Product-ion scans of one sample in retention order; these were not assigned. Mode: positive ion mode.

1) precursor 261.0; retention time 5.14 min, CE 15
- LARGE (>20%): 70.7
- SMALL (<20%): 91.3, 107.0, 123.1, 134.9, 138.9, 147.9, 148.0, 159.0, 161.1, 163.0, 165.0, 219.0, 227.1

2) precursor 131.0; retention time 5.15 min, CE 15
- LARGE (>20%): 79.0, 79.5, 81.1, 93.0, 127.2

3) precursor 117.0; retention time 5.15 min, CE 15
- LARGE (>20%): 56.3, 63.0, 68.8, 70.5, 75.7, 77.4, 80.9, 87.3, 87.5, 88.9, 92.1, 108.8, 109.6, 114.9

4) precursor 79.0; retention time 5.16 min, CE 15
- LARGE (>20%): 57.8, 69.0, 76.6

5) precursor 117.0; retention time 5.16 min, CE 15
- LARGE (>20%): 62.4, 79.6, 101.6

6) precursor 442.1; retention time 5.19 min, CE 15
- LARGE (>20%): 73.3, 75.1, 79.0, 159.0, 228.9, 296.2, 315.2, 328.6, 340.1, 409.2
- SMALL (<20%): 53.8, 100.6, 210.2, 402.2

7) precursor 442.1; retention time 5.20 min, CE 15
- LARGE (>20%): 104.1, 135.0, 145.3, 159.0, 159.5, 161.0, 201.8, 314.4, 317.2, 320.7, 349.6, 358.1, 379.9, 431.9

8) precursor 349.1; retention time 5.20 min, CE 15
- LARGE (>20%): 57.5, 122.9, 123.9, 138.9, 146.9, 156.9, 159.0, 161.8, 163.0, 164.9, 175.0, 191.0, 219.0, 261.0

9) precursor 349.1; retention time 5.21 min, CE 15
- LARGE (>20%): 122.9, 138.1, 138.9, 146.9, 155.0, 156.9, 161.0, 164.0, 165.0, 173.0, 194.4, 219.0, 261.0, 262.0

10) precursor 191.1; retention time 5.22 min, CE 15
- LARGE (>20%): 59.3, 59.7, 62.2, 80.9, 87.1, 99.8, 102.5, 111.1, 113.5, 115.9, 116.3, 119.0, 130.3, 164.0

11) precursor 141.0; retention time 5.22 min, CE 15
- LARGE (>20%): 54.2, 77.6, 89.1, 116.0
- SMALL (<20%): 114.0

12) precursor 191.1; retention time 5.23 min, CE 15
- LARGE (>20%): 101.0, 112.9, 114.0, 117.0, 133.0, 135.1, 138.1, 149.0, 152.0, 153.1, 158.6, 158.9, 160.1, 172.1

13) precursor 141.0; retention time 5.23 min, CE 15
- LARGE (>20%): 87.2, 141.1

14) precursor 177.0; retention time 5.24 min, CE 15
- LARGE (>20%): 53.4, 57.2, 63.0, 79.0, 81.2, 82.3, 103.0, 104.0, 105.0, 111.5, 117.0, 119.0, 126.7, 166.1

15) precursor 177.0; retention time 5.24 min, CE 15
- LARGE (>20%): 69.4, 79.0, 87.0, 89.0, 103.0, 105.0, 116.2, 131.0, 135.0, 139.5, 159.0, 159.0, 168.1
- SMALL (<20%): 117.0

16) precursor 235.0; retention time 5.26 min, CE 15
- LARGE (>20%): 64.3, 67.3, 74.8, 75.1, 99.3, 101.3, 135.0, 138.9, 182.8, 206.8, 210.7, 228.5, 235.0, 235.0

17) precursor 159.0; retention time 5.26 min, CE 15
- LARGE (>20%): 61.0, 79.0, 82.5, 85.0, 87.0, 89.0, 98.9, 101.0, 103.0, 113.0, 115.0, 117.0, 129.0, 131.0

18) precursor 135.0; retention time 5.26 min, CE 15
- LARGE (>20%): 79.0, 79.0, 129.4, 135.0
- SMALL (<20%): 64.0, 97.0

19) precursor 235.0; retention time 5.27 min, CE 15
- LARGE (>20%): 138.9, 235.0
- SMALL (<20%): 65.3, 116.0, 121.1, 122.9, 138.9, 156.9, 159.0, 165.0, 166.9, 191.8, 193.1, 219.0

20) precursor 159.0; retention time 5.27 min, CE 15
- LARGE (>20%): 51.6, 71.0, 103.0, 113.0, 115.0, 117.0, 129.0
- SMALL (<20%): 69.0, 85.0, 87.0, 97.0, 111.0, 131.0, 159.0

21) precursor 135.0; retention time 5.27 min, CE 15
- LARGE (>20%): 63.0, 65.5, 81.2, 89.0, 93.1, 121.6, 126.6

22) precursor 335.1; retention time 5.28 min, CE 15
- LARGE (>20%): 122.9, 138.9, 156.9, 159.0, 163.0, 165.0, 175.0, 191.0, 195.0, 201.0, 203.0, 219.0, 261.0
- SMALL (<20%): 139.9

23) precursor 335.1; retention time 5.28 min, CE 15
- LARGE (>20%): 122.9, 138.9, 163.0, 165.0, 191.0, 219.0, 261.0
- SMALL (<20%): 79.0, 156.9, 159.0, 179.0, 201.0, 203.0, 220.0

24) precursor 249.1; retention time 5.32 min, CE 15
- LARGE (>20%): 50.7, 52.2, 66.6, 72.6, 78.7, 81.5, 82.1, 95.9, 96.7, 128.9, 147.3, 149.6, 222.6, 238.5

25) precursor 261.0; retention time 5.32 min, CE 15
- LARGE (>20%): 77.1, 104.9, 133.5, 134.9, 137.0, 138.9, 145.0, 163.0, 168.2, 191.0, 194.2, 200.0, 219.0, 251.0

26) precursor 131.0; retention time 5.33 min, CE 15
- LARGE (>20%): 79.0, 123.0

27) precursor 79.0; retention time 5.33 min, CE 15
- LARGE (>20%): 67.2

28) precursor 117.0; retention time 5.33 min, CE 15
- LARGE (>20%): 75.6, 117.0

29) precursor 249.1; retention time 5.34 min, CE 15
- LARGE (>20%): 111.4, 151.1, 233.1, 249.1
- SMALL (<20%): 103.0, 132.1, 152.1, 209.1, 211.0, 216.0

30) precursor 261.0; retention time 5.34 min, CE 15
- LARGE (>20%): 104.9, 120.5, 122.9, 138.9, 163.0
- SMALL (<20%): 103.0, 116.0, 123.9, 135.0, 140.9, 141.0, 228.1, 235.2, 261.0

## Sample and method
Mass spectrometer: Waters SYNAPT G2-S
